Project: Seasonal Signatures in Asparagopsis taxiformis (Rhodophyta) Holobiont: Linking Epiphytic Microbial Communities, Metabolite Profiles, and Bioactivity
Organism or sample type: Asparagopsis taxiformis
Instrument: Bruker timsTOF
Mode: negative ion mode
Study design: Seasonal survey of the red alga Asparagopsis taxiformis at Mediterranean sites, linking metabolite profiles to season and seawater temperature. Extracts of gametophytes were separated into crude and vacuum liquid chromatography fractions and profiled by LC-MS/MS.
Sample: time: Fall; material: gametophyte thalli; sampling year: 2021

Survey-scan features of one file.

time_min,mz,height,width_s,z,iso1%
5.41,498.126,2.1e3,6,-,-
5.43,546.112,2.8e3,7,-,-
5.43,480.174,1.8e3,7,-,-
5.45,209.085,2.6e3,8,-,-
5.48,355.150,2.6e3,5,-,-
5.52,164.072,1.9e3,5,-,-
5.52,166.958,1.3e3,16,-,-
5.59,500.684,2.1e3,5,-,-
5.61,350.871,1.3e3,6,-,-
5.62,540.679,2.2e3,6,-,-
5.64,223.101,2.8e3,9,-,-
5.71,201.026,1.5e3,15,-,-
5.71,217.003,1.3e3,16,-,-
5.73,184.823,2.2e3,92,-,-
5.73,310.878,1.7e3,84,-,-
5.74,328.881,1.4e3,22,-,-
5.79,144.965,1.8e3,7,-,-
5.83,525.016,2.0e3,4,-,-
5.85,562.702,2.2e3,9,-,-
5.85,465.174,1.5e3,4,-,-
5.86,560.704,1.6e3,5,-,-
5.86,365.234,1.6e3,7,-,-
5.88,170.845,1.3e3,8,-,-
5.91,166.958,1.8e3,48,-,-
5.93,440.861,1.9e3,139,-,-
5.98,204.913,2.4e3,160,-,-
6.02,276.800,2.7e3,81,-,-
6.02,350.870,1.4e3,20,-,-
6.05,195.139,2.0e3,4,-,-
6.12,209.155,2.0e3,9,-,-
6.19,244.906,1.8e3,80,-,-
6.21,277.181,1.7e3,5,-,-
6.21,277.144,1.5e3,7,-,-
6.22,269.212,1.6e3,4,-,-
6.24,180.827,1.9e3,128,-,-
6.26,162.960,2.3e3,163,-,-
6.30,249.150,2.6e3,5,-,-
6.30,117.929,1.8e3,199,-,-
6.30,236.105,1.2e3,9,-,-
6.33,230.811,2.5e3,69,-,-
6.33,350.871,1.5e3,21,-,-
6.35,228.813,2.3e3,89,-,-
6.37,743.353,2.8e3,5,-,-
6.37,241.218,2.7e3,27,-,-
6.37,174.841,1.3e3,8,-,-
6.40,487.957,2.8e3,4,-,-
6.40,315.255,2.5e3,5,-,-
6.47,655.301,2.8e3,4,-,-
6.47,223.134,2.7e3,4,-,-
6.52,691.299,2.9e3,5,-,-
6.60,309.153,1.3e3,8,-,-
6.62,513.078,2.9e3,9,-,-
6.62,467.090,2.3e3,9,-,-
6.62,465.092,2.3e3,8,-,-
6.64,443.110,2.1e3,9,-,-
6.64,236.106,1.4e3,11,-,-
6.67,367.216,2.5e3,7,-,-
6.69,334.206,2.6e3,5,-,-
6.74,400.868,1.8e3,10,-,-
6.74,230.811,1.5e3,15,-,-
6.74,501.767,1.1e3,4,-,-
6.76,553.269,1.7e3,6,-,-
6.80,529.257,2.7e3,6,-,-
6.82,269.212,2.5e3,21,-,-
6.82,166.958,1.4e3,9,-,-
6.89,369.171,2.7e3,7,-,-
6.89,433.164,2.4e3,5,-,-
6.89,523.097,2.2e3,6,-,-
6.89,645.326,2.1e3,5,-,-
6.89,144.965,1.6e3,64,-,-
6.91,529.075,2.7e3,5,-,-
6.91,393.171,1.8e3,5,-,-
6.93,433.259,2.5e3,6,-,-
6.93,727.357,1.7e3,5,-,-
6.93,681.214,1.4e3,24,-,-
6.95,297.243,1.7e3,15,-,-
6.97,781.368,2.0e3,6,-,-
7.00,515.783,1.2e3,7,-,-
7.02,755.353,2.3e3,9,-,-
7.02,659.270,2.3e3,8,-,-
7.05,687.282,2.8e3,8,-,-
7.05,743.352,1.8e3,6,-,-
7.11,274.182,1.8e3,9,-,-
7.13,531.317,2.6e3,5,-,-
7.15,383.187,2.9e3,6,-,-
7.15,633.281,2.2e3,5,-,-
7.15,407.187,2.0e3,8,-,-
7.17,671.296,2.0e3,6,-,-
7.19,100.986,1.4e3,9,-,-
7.19,182.825,1.4e3,12,-,-
7.21,627.337,2.9e3,5,-,-
7.23,639.311,1.3e3,10,-,-
7.23,276.800,1.2e3,10,-,-
7.25,319.231,2.4e3,11,-,-
7.25,435.275,2.1e3,5,-,-
7.25,294.904,1.5e3,15,-,-
7.27,707.331,2.9e3,9,-,-
7.27,485.279,2.4e3,9,-,-
7.28,509.289,1.9e3,11,-,-
7.30,681.353,2.3e3,5,-,-
7.30,295.228,1.6e3,9,-,-
7.32,563.081,2.9e3,5,-,-
7.32,334.897,1.3e3,10,-,-
7.34,144.965,1.4e3,7,-,-
7.38,779.405,2.7e3,6,-,-
7.44,581.065,2.6e3,5,-,-
7.44,815.288,2.4e3,5,-,-
7.46,523.313,2.2e3,11,-,-
7.50,435.312,2.1e3,5,-,-
7.52,437.291,2.1e3,6,-,-
7.52,559.289,1.7e3,8,-,-
7.52,665.219,1.3e3,7,-,-
7.54,489.307,2.7e3,9,-,-
7.54,687.283,2.6e3,6,-,-
7.54,549.328,2.1e3,8,-,-
7.56,837.312,1.6e3,4,-,-
7.56,867.271,1.6e3,4,-,-
7.56,144.965,1.3e3,8,-,-
7.59,419.152,1.5e3,12,-,-
7.61,653.087,2.4e3,11,-,-
7.61,655.084,1.5e3,8,-,-
7.63,267.233,1.4e3,8,-,-
7.63,651.088,1.4e3,9,-,-
7.68,703.237,2.1e3,4,-,-
7.72,543.813,1.6e3,13,-,-
7.74,471.756,2.4e3,19,-,-
7.75,251.202,2.2e3,9,-,-
7.81,289.009,2.7e3,4,-,-
7.81,647.401,2.5e3,4,-,-
7.84,367.162,1.6e3,22,-,-
7.90,759.399,1.4e3,5,-,-
7.90,887.482,1.2e3,15,-,-
7.92,394.332,2.3e3,5,-,-
7.92,717.407,1.8e3,5,-,-
7.94,419.280,2.2e3,7,-,-
8.04,557.829,2.0e3,10,-,-
8.07,383.175,1.6e3,15,-,-
8.11,485.772,2.8e3,16,-,-
8.11,697.358,2.2e3,4,-,-
8.13,903.513,2.8e3,23,-,-
8.13,619.369,2.5e3,23,-,-
8.16,785.373,2.4e3,7,-,-
8.18,443.141,2.5e3,49,-,-
8.18,877.479,1.7e3,4,-,-
8.18,904.517,1.5e3,22,-,-
8.27,481.299,2.4e3,10,-,-
8.27,170.845,2.0e3,191,-,-
8.31,221.155,1.7e3,27,-,-
8.31,905.520,1.4e3,6,-,-
8.31,345.283,1.4e3,19,-,-
8.33,571.845,2.1e3,11,-,-
8.38,677.412,2.7e3,15,-,-
8.40,499.788,2.8e3,16,-,-
8.44,341.270,2.8e3,5,-,-
8.48,917.527,1.4e3,15,-,-
8.52,547.422,2.7e3,6,-,-
8.56,635.365,1.8e3,8,-,-
8.56,779.461,1.7e3,10,-,-
8.58,343.267,2.2e3,60,-,-
8.60,509.329,2.7e3,6,-,-
8.64,585.861,2.9e3,10,-,-
8.64,393.301,2.3e3,5,-,-
8.70,513.803,2.7e3,19,-,-
8.70,365.218,1.4e3,21,-,-
8.73,967.425,1.3e3,11,-,-
8.75,174.841,2.2e3,164,-,-
8.75,781.470,1.6e3,24,-,-
8.77,236.105,1.6e3,54,-,-
8.80,144.965,1.5e3,34,-,-
8.82,117.929,1.7e3,57,-,-
8.82,489.190,1.7e3,52,-,-
8.82,339.327,1.4e3,14,-,-
8.85,428.338,2.9e3,9,-,-
8.87,687.395,2.5e3,6,-,-
8.87,350.306,2.3e3,15,-,-
8.87,271.228,1.9e3,61,-,-
8.89,535.177,1.6e3,73,-,-
8.89,377.296,1.5e3,7,-,-
8.89,683.341,1.4e3,10,-,-
8.94,599.876,2.4e3,16,-,-
8.94,367.162,1.4e3,42,-,-
8.97,345.072,2.8e3,7,-,-
8.97,861.392,2.6e3,17,1,49
8.97,254.249,1.7e3,14,-,-
9.00,621.404,2.5e3,7,-,-
9.00,221.067,1.4e3,45,-,-
9.03,383.175,1.3e3,16,-,-
9.09,576.430,2.5e3,7,-,-
9.09,939.426,2.5e3,28,-,-
9.09,923.302,2.4e3,15,-,-
9.09,355.057,2.1e3,22,-,-
9.12,487.192,1.5e3,35,-,-
9.15,633.529,2.9e3,7,-,-
9.15,865.405,2.3e3,18,-,-
9.15,456.271,1.7e3,18,-,-
9.15,864.398,1.5e3,27,-,-
9.15,653.375,1.5e3,13,-,-
9.18,299.046,1.1e3,15,-,-
9.21,496.282,2.8e3,25,-,-
9.21,613.892,1.8e3,13,-,-
9.21,332.296,1.4e3,13,-,-
9.21,305.004,1.4e3,18,-,-
9.24,909.378,2.0e3,16,-,-
9.24,556.301,2.0e3,26,-,-
9.24,405.037,1.2e3,11,-,-
9.27,602.446,2.1e3,7,-,-
9.27,682.332,1.6e3,46,-,-
9.30,446.242,2.8e3,47,-,-
9.30,441.263,1.8e3,36,-,-
9.30,380.714,1.5e3,28,-,-
9.33,589.337,1.8e3,45,-,-
9.33,627.521,1.8e3,31,-,-
9.33,679.275,1.7e3,46,-,-
9.33,588.342,1.6e3,29,-,-
9.33,678.278,1.3e3,18,-,-
9.36,653.459,1.7e3,26,-,-
9.39,1061.316,1.8e3,11,-,-
9.39,529.462,1.5e3,22,-,-
9.39,221.155,1.4e3,43,-,-
9.43,494.347,2.4e3,11,-,-
9.43,1063.314,1.9e3,9,-,-
9.43,226.833,1.5e3,39,-,-
9.49,383.175,1.4e3,20,-,-
9.52,923.394,2.8e3,8,-,-
9.52,510.263,2.5e3,129,-,-
9.52,511.260,1.7e3,66,-,-
9.55,305.249,2.5e3,17,-,-
9.58,243.180,2.4e3,9,-,-
9.58,488.257,2.1e3,7,-,-
9.58,865.403,2.0e3,11,-,-
9.58,470.969,1.7e3,7,-,-
9.61,297.279,1.9e3,9,-,-
9.61,612.273,1.7e3,9,-,-
9.64,721.500,2.0e3,11,-,-
9.70,367.162,1.4e3,35,-,-
9.73,625.560,2.9e3,9,-,-
9.73,839.550,2.0e3,17,-,-
9.73,925.408,1.5e3,7,-,-
9.79,221.155,1.7e3,75,-,-
9.79,705.470,1.7e3,9,-,-
9.82,453.395,1.8e3,33,-,-
9.82,421.281,1.6e3,13,-,-
9.82,885.557,1.4e3,15,-,-
9.85,715.458,1.5e3,22,-,-
9.85,703.301,1.3e3,17,-,-
9.88,345.015,2.5e3,15,-,-
9.88,560.277,1.7e3,9,-,-
9.88,627.521,1.6e3,71,-,-
9.88,456.270,1.5e3,7,-,-
9.91,305.003,2.9e3,15,-,-
9.91,536.294,2.8e3,15,-,-
9.91,468.250,2.2e3,7,-,-
9.91,656.298,1.5e3,11,-,-
9.91,435.296,1.3e3,18,-,-
9.98,715.501,2.8e3,9,-,-
10.04,630.477,2.2e3,7,-,-
10.10,919.441,1.2e3,18,-,-
10.13,1035.510,2.1e3,19,-,-
10.16,824.508,1.9e3,7,-,-
10.16,1033.511,1.6e3,17,-,-
10.16,442.264,1.4e3,13,-,-
10.16,230.831,1.1e3,19,-,-
10.19,807.528,2.4e3,13,-,-
10.22,326.270,1.6e3,7,-,-
10.22,809.415,1.3e3,11,-,-
10.22,262.821,1.3e3,43,-,-
10.25,673.296,2.7e3,11,-,-
10.28,669.477,2.6e3,19,-,-
10.28,199.170,1.6e3,60,-,-
10.28,702.305,1.5e3,19,-,-
10.28,253.093,1.1e3,15,-,-
10.31,771.516,2.4e3,13,-,-
10.31,367.262,1.4e3,19,-,-
10.31,418.343,1.1e3,11,-,-
10.35,647.457,2.0e3,8,-,-
10.35,889.450,1.8e3,13,-,-
10.35,887.449,1.7e3,15,-,-
10.35,264.819,1.3e3,36,-,-
10.35,680.277,1.3e3,43,-,-
10.38,491.322,1.3e3,19,-,-
10.38,714.340,1.3e3,11,-,-
10.41,697.654,2.1e3,9,-,-
10.41,645.512,1.5e3,35,-,-
10.41,171.103,1.4e3,34,-,-
10.44,352.205,1.2e3,30,-,-
10.47,826.527,2.9e3,15,-,-
10.47,443.845,2.9e3,9,-,-
10.47,228.833,2.8e3,101,-,-
10.47,476.276,2.6e3,25,-,-
10.47,873.577,2.5e3,8,-,-
10.47,405.037,2.5e3,11,-,-
10.47,835.560,2.3e3,11,-,-
10.47,172.910,1.7e3,36,-,-
10.50,226.834,1.5e3,76,-,-
10.53,705.507,1.9e3,9,-,-
10.53,174.077,1.3e3,19,-,-
10.57,1081.497,2.8e3,8,-,-
10.57,905.441,2.5e3,11,-,-
10.57,597.897,2.3e3,32,-,-
10.57,577.447,1.7e3,9,-,-
10.60,662.327,2.5e3,8,-,-
10.60,901.467,1.5e3,9,-,-
10.63,363.185,1.8e3,102,-,-
10.63,392.312,1.7e3,60,-,-
10.63,903.466,1.4e3,9,-,-
10.66,548.424,2.8e3,94,-,-
10.66,841.510,2.4e3,8,-,-
10.66,124.924,2.1e3,124,-,-
10.66,789.572,1.7e3,15,-,-
10.66,536.383,1.6e3,32,-,-
10.66,404.328,1.3e3,23,-,-
10.69,861.576,2.6e3,8,-,-
10.69,791.497,1.6e3,11,-,-
10.69,196.843,1.4e3,23,-,-
10.69,556.268,1.3e3,38,-,-
10.72,775.557,2.2e3,11,-,-
10.72,697.508,1.6e3,9,-,-
10.72,823.547,1.4e3,11,-,-
10.76,805.520,2.7e3,11,1,66
10.76,353.343,1.9e3,9,-,-
10.76,237.099,1.9e3,21,-,-
10.76,196.910,1.8e3,61,-,-
10.76,279.813,1.7e3,37,-,-
10.76,487.364,1.3e3,15,-,-
10.76,779.581,1.2e3,9,-,-
10.79,614.358,2.6e3,45,1,47
10.79,502.417,1.5e3,39,-,-
10.79,171.139,1.4e3,13,-,-
10.82,713.430,2.8e3,22,-,-
10.82,144.965,2.1e3,111,-,-
10.82,491.323,1.7e3,11,-,-
10.82,723.578,1.4e3,17,-,-
10.82,675.483,1.4e3,13,-,-
10.85,467.232,2.9e3,52,-,-
10.85,760.619,2.2e3,61,-,-
10.91,669.409,2.5e3,41,-,-
10.91,875.530,2.4e3,7,-,-
10.91,103.004,2.3e3,47,-,-
10.91,717.573,2.3e3,42,-,-
10.91,728.640,2.2e3,43,-,-
10.91,666.303,1.9e3,45,-,-
10.91,851.552,1.9e3,39,-,-
10.91,616.462,1.7e3,13,-,-
10.91,708.651,1.5e3,32,-,-
10.94,611.383,2.7e3,45,1,54
10.94,561.439,2.5e3,45,-,-
10.94,740.219,2.4e3,11,-,-
10.94,704.937,2.4e3,11,2,73
10.94,705.102,2.3e3,13,3,75
10.94,631.289,2.3e3,30,-,-
10.94,719.655,2.2e3,15,-,-
10.94,718.932,2.2e3,7,-,-
10.94,174.077,2.2e3,19,-,-
10.94,481.302,2.1e3,130,-,-
10.94,129.056,1.8e3,50,-,-
10.94,773.633,1.5e3,31,-,-
10.97,170.845,2.9e3,66,-,-
10.97,555.310,2.9e3,30,-,-
10.97,853.531,2.9e3,11,-,-
10.97,443.142,2.7e3,50,-,-
10.97,704.837,2.6e3,13,-,-
10.97,738.219,2.5e3,11,-,-
10.97,550.385,2.5e3,80,-,-
10.97,1025.448,2.4e3,15,-,-
10.97,705.676,2.4e3,13,-,-
10.97,704.673,2.4e3,9,-,-
10.97,719.041,2.3e3,9,-,-
10.97,704.973,2.3e3,13,2,104
10.97,718.730,2.2e3,11,-,-
10.97,705.032,2.1e3,9,-,-
10.97,724.502,2.1e3,26,-,-
10.97,718.696,2.1e3,9,-,-
10.97,798.553,2.0e3,11,1,79
10.97,755.426,1.9e3,26,-,-
10.97,719.953,1.8e3,11,-,-
10.97,696.615,1.8e3,24,-,-
10.97,719.889,1.7e3,11,-,-
10.97,1039.464,1.6e3,15,-,-
10.97,473.283,1.6e3,34,-,-
10.97,539.391,1.6e3,17,-,-
10.97,702.306,1.6e3,18,-,-
10.97,726.624,1.6e3,19,-,-
10.97,230.831,1.4e3,48,-,-
11.01,933.477,2.7e3,16,-,-
11.01,288.779,2.6e3,36,-,-
11.01,705.644,2.4e3,13,3,83
11.01,705.510,2.4e3,13,3,82
11.01,311.117,2.4e3,105,-,-
11.01,585.360,2.4e3,53,-,-
11.01,121.029,2.4e3,31,-,-
11.01,738.471,2.4e3,35,-,-
11.01,553.312,2.4e3,57,-,-
11.01,797.555,2.3e3,19,-,-
11.01,682.635,2.2e3,45,-,-
11.01,719.128,2.1e3,15,-,-
11.01,705.188,2.1e3,9,-,-
11.01,719.712,2.0e3,11,-,-
11.01,645.513,2.0e3,38,-,-
11.01,487.269,2.0e3,31,-,-
11.01,680.620,1.9e3,19,-,-
